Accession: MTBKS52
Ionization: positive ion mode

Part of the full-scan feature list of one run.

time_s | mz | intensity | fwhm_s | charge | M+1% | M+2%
569 | 100.511 | 2.0e1 | 11 | - | - | -
570 | 102.016 | 1.5e1 | 5 | - | - | -
572 | 432.204 | 1.5e1 | 5 | - | - | -
574 | 113.968 | 5.3e1 | 25 | - | - | -
574 | 275.184 | 2.6e1 | 4 | - | - | -
574 | 110.024 | 2.5e1 | 4 | - | - | -
574 | 139.987 | 2.4e1 | 9 | - | - | -
575 | 186.955 | 3.7e1 | 4 | - | - | -
578 | 141.962 | 4.8e1 | 7 | 1 | 13 | -
579 | 110.021 | 2.9e1 | 18 | - | - | -
579 | 154.987 | 1.5e1 | 8 | - | - | -
580 | 194.106 | 2.9e1 | 6 | - | - | -
581 | 111.988 | 2.2e1 | 10 | - | - | -
582 | 139.993 | 2.7e1 | 4 | - | - | -
583 | 111.522 | 1.8e1 | 17 | - | - | -
584 | 141.957 | 3.8e1 | 3 | - | - | -
586 | 186.953 | 3.2e1 | 3 | - | - | -
586 | 111.526 | 1.4e1 | 7 | - | - | -
587 | 943.619 | 1.8e1 | 5 | - | - | -
587 | 1191.295 | 2.0e1 | 5 | - | - | -
588 | 1191.006 | 2.4e1 | 4 | - | - | -
588 | 1179.772 | 1.4e1 | 8 | - | - | -
588 | 154.993 | 1.5e1 | 11 | - | - | -
589 | 186.958 | 4.1e1 | 5 | - | - | -
589 | 1179.507 | 2.7e1 | 6 | - | - | -
589 | 944.211 | 1.5e1 | 5 | - | - | -
589 | 1179.021 | 1.9e1 | 5 | 1 | 37 | -
589 | 953.020 | 1.6e1 | 3 | - | - | -
590 | 158.002 | 3.2e1 | 18 | - | - | -
591 | 184.973 | 1.5e1 | 4 | - | - | -
592 | 158.005 | 3.1e1 | 10 | - | - | -
595 | 115.967 | 1.8e1 | 9 | - | - | -
596 | 113.968 | 5.0e1 | 17 | - | - | -
596 | 143.960 | 1.6e1 | 3 | - | - | -
598 | 387.171 | 3.1e1 | 4 | - | - | -
598 | 110.020 | 3.2e1 | 14 | - | - | -
598 | 387.162 | 2.7e1 | 4 | - | - | -
598 | 145.929 | 1.7e1 | 2 | - | - | -
600 | 141.961 | 4.5e1 | 17 | - | - | -
602 | 186.956 | 3.6e1 | 4 | - | - | -
602 | 159.967 | 1.4e1 | 4 | - | - | -
604 | 446.226 | 7.2e1 | 5 | - | - | -
604 | 158.007 | 3.0e1 | 5 | - | - | -
604 | 351.238 | 1.4e1 | 5 | - | - | -
604 | 437.170 | 3.1e1 | 5 | - | - | -
604 | 130.013 | 1.8e1 | 7 | - | - | -
605 | 437.165 | 4.4e1 | 4 | - | - | -
605 | 128.953 | 3.7e1 | 12 | - | - | -
608 | 158.003 | 3.6e1 | 12 | - | - | -
608 | 115.971 | 1.9e1 | 5 | - | - | -
610 | 191.176 | 3.9e1 | 3 | - | - | -
610 | 111.522 | 1.9e1 | 14 | - | - | -
611 | 277.200 | 1.6e1 | 5 | - | - | -
612 | 113.968 | 4.2e1 | 9 | - | - | -
612 | 115.967 | 2.4e1 | 8 | - | - | -
612 | 141.962 | 3.6e1 | 5 | - | - | -
613 | 100.513 | 2.8e1 | 44 | - | - | -
613 | 139.991 | 2.6e1 | 26 | - | - | -
615 | 1032.444 | 4.4e1 | 7 | - | - | -
616 | 191.180 | 3.8e1 | 6 | - | - | -
616 | 1033.435 | 2.6e1 | 4 | - | - | -
616 | 184.986 | 1.9e1 | 7 | - | - | -
616 | 382.238 | 3.6e1 | 5 | - | - | -
616 | 128.952 | 3.5e1 | 4 | - | - | -
616 | 571.194 | 2.6e1 | 2 | - | - | -
616 | 112.963 | 1.5e1 | 2 | - | - | -
617 | 297.228 | 3.7e1 | 3 | - | - | -
617 | 391.295 | 3.1e1 | 8 | - | - | -
617 | 347.281 | 1.6e1 | 4 | - | - | -
617 | 135.118 | 4.4e1 | 11 | - | - | -
617 | 398.237 | 1.5e1 | 4 | - | - | -
618 | 376.289 | 2.9e1 | 4 | - | - | -
618 | 110.023 | 2.0e1 | 4 | - | - | -
618 | 479.257 | 1.8e1 | 4 | - | - | -
618 | 413.189 | 1.5e1 | 4 | - | - | -
618 | 633.232 | 3.9e1 | 4 | - | - | -
618 | 707.782 | 3.0e1 | 4 | - | - | -
618 | 263.230 | 1.8e1 | 4 | - | - | -
619 | 1370.641 | 7.8e1 | 3 | - | - | -
619 | 243.204 | 6.6e1 | 5 | - | - | -
619 | 678.317 | 6.3e1 | 4 | - | - | -
619 | 1045.414 | 4.7e1 | 4 | - | - | -
619 | 703.779 | 3.0e1 | 6 | - | - | -
619 | 1335.602 | 2.8e1 | 5 | - | - | -
619 | 731.736 | 2.7e1 | 3 | - | - | -
619 | 1372.633 | 2.4e1 | 4 | - | - | -
619 | 453.220 | 1.7e1 | 4 | - | - | -
619 | 377.289 | 1.6e1 | 5 | - | - | -
620 | 1042.914 | 6.4e1 | 4 | 2 | 150 | -
620 | 569.200 | 4.8e1 | 5 | - | - | -
620 | 615.257 | 4.3e1 | 5 | - | - | -
620 | 516.280 | 4.1e1 | 5 | - | - | -
620 | 405.314 | 3.2e1 | 12 | - | - | -
620 | 593.203 | 3.2e1 | 5 | - | - | -
620 | 1381.073 | 3.1e1 | 3 | 2 | 119 | -
620 | 779.237 | 2.0e1 | 6 | - | - | -
620 | 229.133 | 1.9e1 | 4 | - | - | -
620 | 367.626 | 7.1e1 | 7 | - | - | -
620 | 1042.434 | 4.8e1 | 4 | - | - | -
620 | 715.274 | 3.9e1 | 5 | - | - | -
